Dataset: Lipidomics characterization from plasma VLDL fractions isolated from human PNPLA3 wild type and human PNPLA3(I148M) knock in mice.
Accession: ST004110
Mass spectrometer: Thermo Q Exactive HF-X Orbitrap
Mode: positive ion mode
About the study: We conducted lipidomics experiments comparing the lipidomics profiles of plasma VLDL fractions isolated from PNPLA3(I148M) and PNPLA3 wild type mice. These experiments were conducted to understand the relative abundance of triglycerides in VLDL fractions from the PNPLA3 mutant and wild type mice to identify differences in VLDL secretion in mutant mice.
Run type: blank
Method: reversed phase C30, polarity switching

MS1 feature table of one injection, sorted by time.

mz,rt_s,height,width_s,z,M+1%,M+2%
748.5210,1012,2.7e5,82,-,-,-
577.5485,1012,2.4e5,30,-,-,-
283.2127,1012,1.5e5,9,-,-,-
255.2178,1012,1.4e5,7,-,-,-
496.3849,1012,1.4e5,10,-,-,-
292.0142,1013,1.8e5,9,-,-,-
685.2046,1013,1.7e5,8,-,-,-
226.1298,1013,1.7e5,9,-,-,-
747.5662,1013,1.5e5,6,-,-,-
798.7202,1013,1.4e5,4,-,-,-
287.1465,1014,2.1e5,37,-,-,-
265.2021,1014,2.0e5,30,-,-,-
1003.8421,1014,1.9e5,6,-,-,-
208.0393,1014,1.8e5,7,-,-,-
766.7165,1014,1.8e5,16,-,-,-
585.4773,1014,1.7e5,14,-,-,-
231.1349,1014,1.7e5,24,-,-,-
384.3472,1014,1.7e5,68,-,-,-
295.2489,1014,1.6e5,8,-,-,-
726.4625,1015,2.8e5,90,-,-,-
541.4506,1015,1.8e5,21,-,-,-
413.3235,1015,1.5e5,7,-,-,-
453.3981,1015,1.5e5,9,-,-,-
323.2190,1015,1.4e5,6,-,-,-
230.1750,1015,1.4e5,12,-,-,-
746.6762,1016,2.7e5,70,-,-,-
761.2208,1016,2.4e5,35,-,-,-
366.1393,1016,2.2e5,40,-,-,-
223.0698,1016,1.5e5,5,-,-,-
814.7147,1017,2.5e5,27,-,-,-
707.4918,1017,2.0e5,36,-,-,-
248.1240,1017,1.9e5,22,-,-,-
360.3236,1017,1.8e5,25,-,-,-
341.1570,1018,1.7e5,17,-,-,-
959.2860,1018,1.5e5,3,-,-,-
933.2708,1019,2.8e5,3,1,89,-
421.3519,1019,3.0e5,139,-,-,-
254.1609,1019,1.9e5,4,-,-,-
579.5735,1020,2.5e5,46,-,-,-
548.4839,1021,4.4e5,107,-,-,-
289.1622,1021,2.0e5,12,-,-,-
390.2978,1021,1.7e5,14,-,-,-
833.2417,1021,1.6e5,4,-,-,-
647.4595,1022,3.3e5,4,-,-,-
257.1606,1023,2.2e5,48,-,-,-
279.1815,1023,2.0e5,12,-,-,-
557.4458,1023,1.9e5,19,-,-,-
595.5234,1023,1.9e5,30,-,-,-
313.1981,1023,1.8e5,31,-,-,-
624.6116,1023,1.5e5,10,-,-,-
385.2925,1024,2.5e5,102,-,-,-
751.6327,1024,2.3e5,94,-,-,-
1072.9431,1024,2.1e5,19,-,-,-
207.0853,1024,2.0e5,37,-,-,-
710.6159,1024,2.0e5,31,-,-,-
268.1761,1024,1.9e5,15,-,-,-
649.6293,1024,1.8e5,8,-,-,-
567.4922,1024,1.7e5,5,-,-,-
337.2345,1024,1.7e5,27,-,-,-
798.7200,1025,2.6e5,27,-,-,-
343.2242,1025,2.2e5,52,-,-,-
307.2489,1025,2.0e5,7,-,-,-
707.4915,1025,2.0e5,7,-,-,-
645.4979,1025,1.9e5,6,-,-,-
717.7237,1025,1.9e5,17,-,-,-
323.1452,1025,1.7e5,11,-,-,-
327.2016,1025,1.4e5,5,-,-,-
205.0748,1026,3.1e5,112,-,-,-
843.7657,1026,2.5e5,5,-,-,-
280.0966,1026,2.4e5,102,-,-,-
202.1437,1026,2.3e5,68,-,-,-
425.3663,1026,2.2e5,46,-,-,-
469.3932,1026,2.0e5,19,-,-,-
340.3321,1026,1.8e5,9,-,-,-
240.1529,1026,1.7e5,10,-,-,-
386.3415,1026,3.9e5,9,-,-,-
754.6953,1026,3.9e5,9,-,-,-
782.7250,1026,2.9e5,4,-,-,-
753.6984,1026,2.3e5,4,-,-,-
268.1396,1026,2.2e5,16,-,-,-
453.3252,1026,2.2e5,18,-,-,-
541.4511,1026,2.0e5,8,-,-,-
409.2547,1026,1.8e5,9,-,-,-
512.3012,1026,1.7e5,20,-,-,-
339.0515,1026,1.6e5,10,-,-,-
257.1723,1026,1.6e5,15,-,-,-
714.6869,1027,4.3e5,7,-,-,-
727.6811,1027,3.9e5,6,-,-,-
919.8804,1027,2.8e5,5,-,-,-
724.5156,1027,1.7e5,4,-,-,-
791.6909,1027,1.6e5,14,-,-,-
728.6755,1028,4.9e5,9,-,-,-
457.2771,1028,2.8e5,114,-,-,-
301.1619,1028,2.5e5,91,-,-,-
265.1657,1028,2.4e5,48,-,-,-
290.2337,1028,2.2e5,50,-,-,-
302.2336,1028,2.0e5,43,-,-,-
283.2128,1028,1.9e5,10,-,-,-
237.1337,1029,2.1e5,44,-,-,-
1042.9270,1030,2.5e5,60,-,-,-
